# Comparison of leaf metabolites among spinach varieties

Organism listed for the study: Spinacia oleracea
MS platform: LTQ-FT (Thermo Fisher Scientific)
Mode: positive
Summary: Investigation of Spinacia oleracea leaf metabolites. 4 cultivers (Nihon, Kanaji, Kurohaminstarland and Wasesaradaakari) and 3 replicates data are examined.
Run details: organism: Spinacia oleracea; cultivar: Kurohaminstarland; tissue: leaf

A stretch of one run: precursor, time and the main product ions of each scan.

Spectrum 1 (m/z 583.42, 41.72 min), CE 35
over 70%:
491.42
10 to 30%:
221.26 / 425.32 / 565.34
up to 10%:
197.28 / 249.33 / 265.24 / 275.19 / 287.36 / 289.26 / 357.37 / 377.27 / 390.32 / 399.32 / 477.28 / 509.47 / 527.38 / 547.41

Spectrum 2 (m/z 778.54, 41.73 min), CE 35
over 70%:
500.24
30 to 70%:
518.41
10 to 30%:
649.18

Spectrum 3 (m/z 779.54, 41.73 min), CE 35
over 70%:
518.20
30 to 70%:
500.52 / 501.37
10 to 30%:
502.36 / 519.25 / 650.38
up to 10%:
442.62 / 595.72 / 596.52 / 733.04

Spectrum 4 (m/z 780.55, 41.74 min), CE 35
over 70%:
501.40
30 to 70%:
500.06 / 518.29 / 519.34 / 520.38
10 to 30%:
478.30 / 502.14 / 575.18 / 596.38 / 597.37
up to 10%:
319.83 / 441.04 / 454.97 / 503.67 / 601.57 / 697.68 / 721.26 / 762.05

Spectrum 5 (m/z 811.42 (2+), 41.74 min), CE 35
over 70%:
736.90
30 to 70%:
680.19
10 to 30%:
666.58 / 681.01 / 788.27 / 1165.54
up to 10%:
665.81 / 722.87 / 728.13 / 788.94 / 793.49 / 995.44 / 1066.51 / 1164.65 / 1166.49 / 1221.42 / 1222.49 / 1223.62

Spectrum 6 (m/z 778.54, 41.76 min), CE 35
over 70%:
500.37
30 to 70%:
518.10
up to 10%:
441.51 / 478.47 / 595.47 / 664.47

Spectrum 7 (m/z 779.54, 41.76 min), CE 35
over 70%:
500.27
30 to 70%:
501.57 / 518.22
10 to 30%:
735.45
up to 10%:
441.26 / 444.17 / 457.25 / 502.21 / 503.39 / 519.39 / 600.80 / 641.44

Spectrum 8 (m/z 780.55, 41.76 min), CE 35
over 70%:
501.22 / 519.24
30 to 70%:
502.48
10 to 30%:
478.39 / 500.42 / 503.44 / 518.14 / 596.96 / 721.39
up to 10%:
442.95 / 520.19 / 595.36

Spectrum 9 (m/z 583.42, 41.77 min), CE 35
over 70%:
491.33
10 to 30%:
221.20 / 565.42
up to 10%:
207.25 / 209.21 / 235.31 / 249.23 / 261.16 / 364.26 / 375.34 / 377.24 / 385.23 / 399.29 / 425.38 / 430.30 / 477.35 / 509.31 / 547.35

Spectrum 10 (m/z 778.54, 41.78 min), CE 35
over 70%:
500.34
10 to 30%:
518.24

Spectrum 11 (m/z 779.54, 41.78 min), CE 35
over 70%:
500.35
30 to 70%:
518.36
10 to 30%:
501.35 / 519.28
up to 10%:
441.07 / 481.40 / 488.92 / 522.77 / 595.61 / 596.57

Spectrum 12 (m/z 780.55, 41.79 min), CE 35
over 70%:
500.48 / 502.39
30 to 70%:
501.58 / 503.34 / 518.18 / 519.36 / 597.31
10 to 30%:
478.60 / 520.43 / 591.81
up to 10%:
596.31 / 639.12 / 696.98 / 720.75 / 721.55

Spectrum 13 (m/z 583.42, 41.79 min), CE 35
over 70%:
491.30
10 to 30%:
221.27 / 425.33 / 565.43
up to 10%:
209.25 / 235.28 / 247.25 / 261.26 / 263.26 / 275.19 / 311.34 / 364.40 / 375.40 / 377.33 / 385.21 / 399.37 / 477.36 / 509.34

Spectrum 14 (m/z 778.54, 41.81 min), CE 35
over 70%:
500.29
30 to 70%:
518.33
up to 10%:
595.49

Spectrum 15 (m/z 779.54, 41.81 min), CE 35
over 70%:
500.32
30 to 70%:
501.39 / 518.23
10 to 30%:
519.29
up to 10%:
595.45 / 596.53

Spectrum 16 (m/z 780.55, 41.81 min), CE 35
over 70%:
500.35 / 501.35 / 502.32 / 519.33
30 to 70%:
518.34 / 721.32
10 to 30%:
240.24 / 353.22 / 524.36 / 640.35 / 757.51
up to 10%:
301.35 / 335.11 / 463.57 / 595.24 / 597.56 / 641.12 / 736.34

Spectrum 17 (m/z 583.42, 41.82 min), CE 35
over 70%:
491.29
10 to 30%:
221.15 / 565.42
up to 10%:
175.30 / 207.20 / 209.25 / 235.23 / 247.27 / 261.17 / 265.29 / 359.19 / 375.16 / 377.24 / 385.45 / 399.31 / 425.33 / 477.31 / 547.31

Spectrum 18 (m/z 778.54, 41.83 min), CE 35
over 70%:
500.47 / 518.11
10 to 30%:
441.31 / 473.17 / 478.27
up to 10%:
595.58

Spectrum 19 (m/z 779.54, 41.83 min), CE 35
over 70%:
500.29 / 518.35
10 to 30%:
335.32 / 501.40 / 519.33
up to 10%:
233.55 / 388.58 / 442.16 / 595.68 / 719.31 / 757.59

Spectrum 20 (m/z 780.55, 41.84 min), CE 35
over 70%:
500.27 / 501.60
30 to 70%:
518.50 / 721.27
10 to 30%:
502.44 / 519.33 / 520.45 / 595.53 / 597.33
up to 10%:
503.27 / 597.93 / 640.48 / 758.02

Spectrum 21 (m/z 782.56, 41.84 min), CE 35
over 70%:
502.28 / 503.50 / 504.22 / 597.41
30 to 70%:
501.37 / 517.80 / 519.29 / 521.59 / 599.42 / 736.04 / 759.78 / 763.97
10 to 30%:
453.00 / 499.22 / 522.45 / 661.38 / 719.51 / 722.19

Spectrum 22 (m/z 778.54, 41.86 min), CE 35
over 70%:
500.54
30 to 70%:
518.28 / 595.45
10 to 30%:
440.99 / 476.51
up to 10%:
478.24 / 480.33 / 516.57

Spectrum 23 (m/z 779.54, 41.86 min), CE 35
over 70%:
500.31 / 501.30
30 to 70%:
518.13
10 to 30%:
455.27 / 519.38 / 596.11 / 596.96
up to 10%:
502.53

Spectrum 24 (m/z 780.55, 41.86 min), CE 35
over 70%:
502.42
30 to 70%:
500.32 / 501.29 / 518.43 / 520.43 / 597.62
10 to 30%:
519.35 / 595.85 / 640.86 / 721.50
up to 10%:
441.29 / 455.30 / 596.86 / 720.76

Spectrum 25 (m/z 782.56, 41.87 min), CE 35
over 70%:
501.09 / 502.28 / 520.44
30 to 70%:
503.22 / 504.27 / 519.45 / 598.41 / 722.56 / 723.31 / 764.34
10 to 30%:
445.24 / 518.21 / 521.72 / 522.64 / 597.26 / 599.44 / 736.70 / 763.23

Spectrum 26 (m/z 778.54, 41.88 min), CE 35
over 70%:
500.31
30 to 70%:
518.16
10 to 30%:
441.04
up to 10%:
700.19 / 742.01

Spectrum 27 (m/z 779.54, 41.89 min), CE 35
over 70%:
500.25 / 518.29
30 to 70%:
501.37
10 to 30%:
441.23 / 519.29 / 595.48 / 650.41
up to 10%:
502.43 / 503.22 / 589.11 / 637.67 / 638.43

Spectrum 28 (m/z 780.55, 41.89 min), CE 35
over 70%:
500.43 / 518.31
30 to 70%:
501.43 / 502.42
10 to 30%:
519.39 / 547.22 / 709.31
up to 10%:
305.22 / 478.46 / 503.06 / 520.46 / 597.13 / 633.45 / 721.50

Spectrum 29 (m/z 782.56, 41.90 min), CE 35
over 70%:
500.25 / 502.44 / 503.49
30 to 70%:
501.09 / 504.48 / 519.01 / 521.26 / 599.31 / 708.06 / 722.51 / 723.50 / 728.53
10 to 30%:
350.49 / 452.98 / 456.49 / 462.30 / 519.63 / 620.40

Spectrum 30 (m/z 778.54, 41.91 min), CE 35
over 70%:
500.39
30 to 70%:
518.28
10 to 30%:
649.89
up to 10%:
442.48

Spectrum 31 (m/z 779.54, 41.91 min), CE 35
over 70%:
500.41
30 to 70%:
518.36
10 to 30%:
501.54
up to 10%:
441.08 / 479.42 / 502.35 / 519.21 / 596.02 / 637.44 / 650.56 / 756.87

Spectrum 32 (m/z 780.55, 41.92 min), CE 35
over 70%:
500.31 / 501.32
30 to 70%:
502.12 / 518.43 / 519.53 / 520.39 / 721.33
10 to 30%:
503.81 / 575.85 / 596.87
up to 10%:
479.46 / 594.36 / 595.44 / 597.80 / 630.41 / 722.44

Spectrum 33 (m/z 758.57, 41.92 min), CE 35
over 70%:
496.21 / 502.27
30 to 70%:
478.42 / 500.22
10 to 30%:
419.49 / 496.89 / 575.23
up to 10%:
335.19

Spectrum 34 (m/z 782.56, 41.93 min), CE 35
over 70%:
502.21 / 504.14 / 522.35 / 723.43
30 to 70%:
442.47 / 500.27 / 503.21 / 519.25 / 520.42 / 598.39 / 602.45 / 609.26 / 642.90
10 to 30%:
256.82 / 305.45 / 369.27 / 521.20 / 597.29

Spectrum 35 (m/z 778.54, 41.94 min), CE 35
over 70%:
500.16
30 to 70%:
518.26
10 to 30%:
595.38 / 650.01
up to 10%:
500.85 / 719.39 / 760.60

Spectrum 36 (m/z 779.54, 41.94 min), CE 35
over 70%:
500.31 / 518.63
30 to 70%:
501.36 / 595.26
10 to 30%:
455.33
up to 10%:
442.00 / 519.30 / 596.38

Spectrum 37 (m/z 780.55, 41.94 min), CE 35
over 70%:
502.46 / 520.24
30 to 70%:
478.36 / 500.39 / 518.22 / 519.14 / 597.56
10 to 30%:
501.37 / 639.50
up to 10%:
441.05 / 595.63 / 721.29

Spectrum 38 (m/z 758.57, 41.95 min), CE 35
over 70%:
496.32 / 502.46
10 to 30%:
478.29 / 575.53 / 713.43
up to 10%:
421.88 / 443.32 / 463.13 / 520.24 / 660.73 / 722.50

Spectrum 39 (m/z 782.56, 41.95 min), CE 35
over 70%:
501.29 / 503.27 / 723.41
30 to 70%:
453.19 / 502.31 / 518.02 / 598.53 / 651.34 / 722.32
10 to 30%:
445.93 / 464.28 / 504.01 / 520.30 / 521.24 / 597.62 / 641.59 / 661.37 / 753.54

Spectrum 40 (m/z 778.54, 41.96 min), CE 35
over 70%:
500.35 / 518.26
10 to 30%:
444.08
up to 10%:
241.36 / 595.69 / 649.76

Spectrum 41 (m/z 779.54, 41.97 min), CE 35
over 70%:
500.20
30 to 70%:
501.35 / 518.36 / 519.31
10 to 30%:
595.00 / 638.40
up to 10%:
462.46 / 466.46 / 502.11 / 596.39

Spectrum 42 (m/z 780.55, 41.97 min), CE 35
over 70%:
500.31 / 502.45 / 519.35
30 to 70%:
501.38 / 518.22
10 to 30%:
455.39 / 504.35 / 597.41
up to 10%:
443.80 / 520.30 / 638.93

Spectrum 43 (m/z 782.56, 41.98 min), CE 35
over 70%:
503.32 / 504.42 / 519.42 / 520.28
30 to 70%:
502.21 / 518.82 / 641.44 / 693.73 / 723.77
10 to 30%:
316.28 / 466.26 / 596.74 / 597.48 / 643.36 / 722.47 / 737.91 / 746.74 / 752.37

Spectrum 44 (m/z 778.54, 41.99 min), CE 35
over 70%:
500.23
30 to 70%:
518.34
up to 10%:
502.37

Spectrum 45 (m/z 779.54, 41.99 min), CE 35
over 70%:
500.39
30 to 70%:
518.35
10 to 30%:
501.40 / 519.55
up to 10%:
441.04 / 502.38

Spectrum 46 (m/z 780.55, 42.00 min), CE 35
over 70%:
500.31
30 to 70%:
501.31 / 502.19 / 518.27 / 519.47
10 to 30%:
520.24 / 575.22 / 595.09 / 596.41
up to 10%:
486.53 / 597.26 / 610.25 / 639.67 / 663.66 / 721.31

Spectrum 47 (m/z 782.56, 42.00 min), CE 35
over 70%:
500.42 / 501.74 / 502.48
30 to 70%:
504.35 / 707.93 / 723.52 / 764.24
10 to 30%:
307.97 / 382.40 / 503.26 / 519.50 / 521.33 / 597.58 / 598.79 / 642.54 / 736.28 / 751.37 / 760.07

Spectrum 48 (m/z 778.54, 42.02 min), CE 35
over 70%:
518.25
30 to 70%:
500.14

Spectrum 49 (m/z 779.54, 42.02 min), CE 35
over 70%:
500.33 / 518.26
30 to 70%:
519.08
10 to 30%:
501.31 / 596.64
up to 10%:
358.24 / 441.28 / 442.34 / 479.38 / 502.10

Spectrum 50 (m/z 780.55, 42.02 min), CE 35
over 70%:
500.45 / 518.25
30 to 70%:
502.16 / 519.23 / 596.36
10 to 30%:
501.32 / 503.48 / 520.44 / 597.20 / 721.42
up to 10%:
719.30

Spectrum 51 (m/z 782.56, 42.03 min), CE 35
over 70%:
502.23 / 503.30 / 599.37
30 to 70%:
484.61 / 501.14 / 504.36 / 521.36 / 597.44 / 723.20
10 to 30%:
399.30 / 479.34 / 519.70 / 522.24 / 549.51 / 641.13 / 664.99 / 670.32 / 750.63

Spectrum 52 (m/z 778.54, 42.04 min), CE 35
over 70%:
518.32
30 to 70%:
500.43
10 to 30%:
478.40 / 595.42

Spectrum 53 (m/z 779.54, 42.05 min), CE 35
over 70%:
500.37
30 to 70%:
518.11
10 to 30%:
501.49
up to 10%:
269.13 / 443.72 / 519.26 / 595.69 / 649.92

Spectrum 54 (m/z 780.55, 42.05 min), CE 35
over 70%:
500.29 / 518.31
30 to 70%:
501.38 / 502.29 / 519.34 / 520.34
10 to 30%:
721.31
up to 10%:
455.17 / 479.48 / 482.41

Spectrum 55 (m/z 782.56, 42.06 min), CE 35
over 70%:
502.32 / 519.39
30 to 70%:
500.38 / 503.24 / 520.35 / 722.48
10 to 30%:
479.63 / 501.33 / 521.32 / 522.36 / 610.48 / 627.54 / 638.70 / 653.09 / 671.65 / 721.71 / 723.49 / 758.74

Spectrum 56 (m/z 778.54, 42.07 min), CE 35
over 70%:
500.40 / 518.31
up to 10%:
441.59 / 479.34 / 502.30

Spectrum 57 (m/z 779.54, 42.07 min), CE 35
over 70%:
500.44
30 to 70%:
501.38 / 518.22
10 to 30%:
519.40
up to 10%:
318.00 / 595.67 / 596.45

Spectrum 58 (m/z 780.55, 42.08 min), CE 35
over 70%:
500.35 / 501.21 / 518.32 / 519.37
30 to 70%:
502.47 / 520.47 / 721.60
10 to 30%:
478.52 / 720.99
up to 10%:
595.57 / 596.32 / 652.06 / 660.63

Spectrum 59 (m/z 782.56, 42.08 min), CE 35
over 70%:
502.29 / 503.62 / 504.58 / 519.32 / 520.57 / 599.68
30 to 70%:
501.36 / 598.46 / 642.31 / 707.96 / 723.26 / 746.54
10 to 30%:
307.67 / 502.90 / 610.55 / 641.45 / 702.79 / 722.56

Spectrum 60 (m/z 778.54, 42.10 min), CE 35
over 70%:
500.36 / 518.38
30 to 70%:
650.02
10 to 30%:
319.28 / 595.13 / 759.25

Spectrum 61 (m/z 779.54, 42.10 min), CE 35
over 70%:
500.42 / 518.38
10 to 30%:
501.21
up to 10%:
479.72 / 503.49 / 519.17

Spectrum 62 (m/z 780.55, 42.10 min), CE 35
over 70%:
500.26 / 501.50
30 to 70%:
518.42
10 to 30%:
490.62 / 502.37 / 520.34
up to 10%:
441.13 / 442.20 / 503.49 / 595.44 / 596.32 / 597.76

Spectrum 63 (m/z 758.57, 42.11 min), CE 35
over 70%:
478.23 / 496.48 / 502.35
10 to 30%:
519.99 / 586.32
up to 10%:
501.47 / 740.06

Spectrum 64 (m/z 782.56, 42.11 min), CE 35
over 70%:
501.58 / 503.48 / 519.39 / 521.34
30 to 70%:
478.33 / 500.42 / 502.37 / 504.50 / 520.08 / 522.30 / 610.66 / 722.39 / 738.48 / 746.80
10 to 30%:
291.31 / 369.75 / 570.34 / 597.57

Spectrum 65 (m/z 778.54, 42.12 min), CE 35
over 70%:
500.23
30 to 70%:
518.30
10 to 30%:
595.59

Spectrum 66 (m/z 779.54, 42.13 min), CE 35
over 70%:
500.35
30 to 70%:
501.31 / 518.25
10 to 30%:
519.32
up to 10%:
444.07 / 502.31 / 576.76 / 595.21 / 596.72 / 650.47

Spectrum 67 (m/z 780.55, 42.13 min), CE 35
over 70%:
500.17 / 501.22 / 502.54
30 to 70%:
518.32 / 519.30 / 721.44
10 to 30%:
477.96 / 520.71 / 597.28 / 650.09 / 704.36
up to 10%:
473.25 / 479.64 / 503.54 / 520.04 / 521.43 / 595.23

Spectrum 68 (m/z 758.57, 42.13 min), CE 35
over 70%:
478.16 / 502.11
10 to 30%:
496.26 / 740.44
up to 10%:
263.52 / 443.42 / 575.49 / 616.49 / 617.50

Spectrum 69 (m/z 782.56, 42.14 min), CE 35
over 70%:
503.34
30 to 70%:
500.43 / 502.50 / 504.36 / 521.65 / 598.56 / 599.68 / 708.32
10 to 30%:
501.27 / 544.25 / 641.69 / 642.59 / 722.40
up to 10%:
520.22 / 528.34 / 597.42 / 610.52 / 679.55

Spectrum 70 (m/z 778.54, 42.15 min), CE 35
over 70%:
500.26 / 518.30
10 to 30%:
649.43 / 719.49
up to 10%:
478.60 / 595.66 / 705.26

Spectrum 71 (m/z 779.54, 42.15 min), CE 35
over 70%:
500.18
30 to 70%:
518.25
10 to 30%:
595.42
up to 10%:
351.94 / 441.29 / 444.50 / 500.89 / 501.56 / 519.59 / 596.52

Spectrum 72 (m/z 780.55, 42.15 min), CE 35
over 70%:
501.34
30 to 70%:
500.26 / 502.33 / 519.34
10 to 30%:
518.09 / 520.38 / 597.58 / 640.97
up to 10%:
455.34 / 721.41

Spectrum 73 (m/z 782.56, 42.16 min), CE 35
over 70%:
501.92 / 520.90
30 to 70%:
503.41 / 518.33 / 519.16 / 521.94 / 597.49 / 599.40 / 676.58
10 to 30%:
450.35 / 500.21 / 504.49 / 525.13 / 526.22 / 708.55 / 722.41 / 723.49 / 759.33

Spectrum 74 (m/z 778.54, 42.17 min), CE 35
over 70%:
500.41
30 to 70%:
518.24
10 to 30%:
501.47 / 595.26
up to 10%:
261.40 / 441.14 / 444.12 / 479.43 / 650.48
